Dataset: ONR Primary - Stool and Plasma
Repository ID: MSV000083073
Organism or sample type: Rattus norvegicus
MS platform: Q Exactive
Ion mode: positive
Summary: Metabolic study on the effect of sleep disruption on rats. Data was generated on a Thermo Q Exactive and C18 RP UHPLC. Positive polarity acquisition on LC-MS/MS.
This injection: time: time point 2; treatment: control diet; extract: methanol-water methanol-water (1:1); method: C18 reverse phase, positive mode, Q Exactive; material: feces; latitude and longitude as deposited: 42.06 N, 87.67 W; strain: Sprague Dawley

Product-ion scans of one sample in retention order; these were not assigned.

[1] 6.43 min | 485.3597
| m/z | Intensität |
| --- | --- |
| 485.366 | 999 |
| 80.948 | 298 |
| 427.281 | 243 |
| 428.287 | 71 |
| 438.665 | 67 |
| 332.091 | 64 |
| 379.689 | 55 |
| 280.992 | 55 |
| 106.990 | 48 |

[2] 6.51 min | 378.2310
| m/z | Intensität |
| --- | --- |
| 337.205 | 999 |
| 355.215 | 888 |
| 319.194 | 426 |
| 338.208 | 87 |
| 356.219 | 82 |
| 378.230 | 78 |
| 243.090 | 56 |
| 261.100 | 54 |
| 320.199 | 46 |

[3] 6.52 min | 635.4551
| m/z | Intensität |
| --- | --- |
| 355.215 | 999 |
| 337.205 | 961 |
| 319.194 | 261 |
| 356.219 | 100 |
| 338.208 | 95 |
| 378.231 | 70 |
| 243.090 | 58 |

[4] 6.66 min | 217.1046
| m/z | Intensität |
| --- | --- |
| 217.104 | 999 |
| 157.026 | 124 |
| 161.133 | 105 |
| 121.101 | 76 |
| 104.112 | 69 |
| 69.978 | 62 |
| 107.085 | 61 |

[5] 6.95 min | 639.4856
| m/z | Intensität |
| --- | --- |
| 339.220 | 999 |
| 357.231 | 715 |
| 321.209 | 292 |
| 375.242 | 111 |
| 340.223 | 82 |
| 639.488 | 68 |
| 358.234 | 61 |
| 380.246 | 49 |

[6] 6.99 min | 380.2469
| m/z | Intensität |
| --- | --- |
| 339.220 | 999 |
| 357.231 | 605 |
| 321.208 | 422 |
| 340.224 | 92 |
| 358.233 | 77 |
| 380.246 | 63 |
| 375.244 | 58 |
| 80.948 | 54 |
| 258.715 | 45 |
| 57.038 | 44 |

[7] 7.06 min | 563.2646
| m/z | Intensität |
| --- | --- |
| 563.264 | 999 |
| 262.744 | 68 |
| 522.161 | 67 |

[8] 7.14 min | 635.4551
| m/z | Intensität |
| --- | --- |
| 355.215 | 999 |
| 337.204 | 348 |
| 373.226 | 195 |
| 635.454 | 87 |
| 356.219 | 83 |
| 378.231 | 43 |

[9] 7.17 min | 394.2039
| m/z | Intensität |
| --- | --- |
| 371.188 | 999 |
| 353.177 | 271 |
| 351.162 | 147 |
| 372.189 | 144 |
| 369.172 | 88 |
| 394.203 | 76 |
| 167.195 | 42 |
| 203.118 | 39 |
| 217.184 | 36 |
| 87.012 | 35 |

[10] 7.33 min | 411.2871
| m/z | Intensität |
| --- | --- |
| 411.283 | 999 |
| 327.230 | 156 |
| 259.166 | 140 |
| 61.970 | 80 |
| 107.086 | 68 |
| 212.945 | 66 |
| 149.118 | 64 |
| 220.004 | 62 |
| 97.130 | 52 |
| 65.970 | 51 |

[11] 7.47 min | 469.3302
| m/z | Intensität |
| --- | --- |
| 469.326 | 999 |
| 369.277 | 316 |
| 172.050 | 57 |
| 257.174 | 57 |
| 98.985 | 55 |
| 83.900 | 47 |
| 78.912 | 44 |
| 81.997 | 44 |

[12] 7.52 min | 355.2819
| m/z | Intensität |
| --- | --- |
| 355.285 | 999 |
| 91.058 | 270 |
| 95.016 | 162 |
| 93.037 | 160 |
| 331.305 | 113 |
| 131.089 | 110 |
| 285.009 | 98 |
| 105.070 | 75 |
| 186.198 | 65 |
| 149.097 | 61 |

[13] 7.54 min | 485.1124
| m/z | Intensität |
| --- | --- |
| 485.112 | 999 |
| 254.203 | 76 |
| 262.922 | 65 |
| 299.902 | 65 |
| 480.791 | 64 |
| 193.149 | 62 |
| 443.016 | 59 |
| 176.126 | 58 |
| 155.086 | 57 |
| 129.985 | 51 |
| 74.001 | 51 |

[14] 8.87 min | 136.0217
| m/z | Intensität |
| --- | --- |
| 136.022 | 999 |
| 109.077 | 123 |
| 95.061 | 86 |
| 107.086 | 59 |
| 93.070 | 41 |
| 79.068 | 40 |

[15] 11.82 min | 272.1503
| m/z | Intensität |
| --- | --- |
| 272.149 | 999 |
| 230.140 | 691 |
| 148.087 | 301 |
| 231.124 | 258 |
| 124.087 | 237 |
| 189.113 | 141 |
| 254.246 | 87 |
| 254.139 | 79 |
| 107.061 | 61 |
| 58.066 | 60 |
| 213.113 | 52 |
| 231.144 | 44 |
| 149.070 | 41 |
| 172.086 | 36 |
| 90.977 | 31 |
| 232.128 | 29 |
| 190.097 | 29 |
| 210.218 | 28 |
| 195.924 | 26 |
| 69.022 | 23 |

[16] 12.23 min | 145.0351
| m/z | Intensität |
| --- | --- |
| 122.019 | 999 |
| 84.960 | 123 |
| 121.966 | 110 |
| 97.008 | 89 |
| 145.035 | 53 |

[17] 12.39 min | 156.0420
| m/z | Intensität |
| --- | --- |
| 113.964 | 999 |
| 156.042 | 711 |
| 72.938 | 696 |
| 131.974 | 650 |
| 90.948 | 322 |
| 74.097 | 138 |
| 115.964 | 91 |
| 108.958 | 82 |
| 130.063 | 71 |
| 114.966 | 62 |
| 132.977 | 41 |
| 133.974 | 39 |
| 73.938 | 34 |
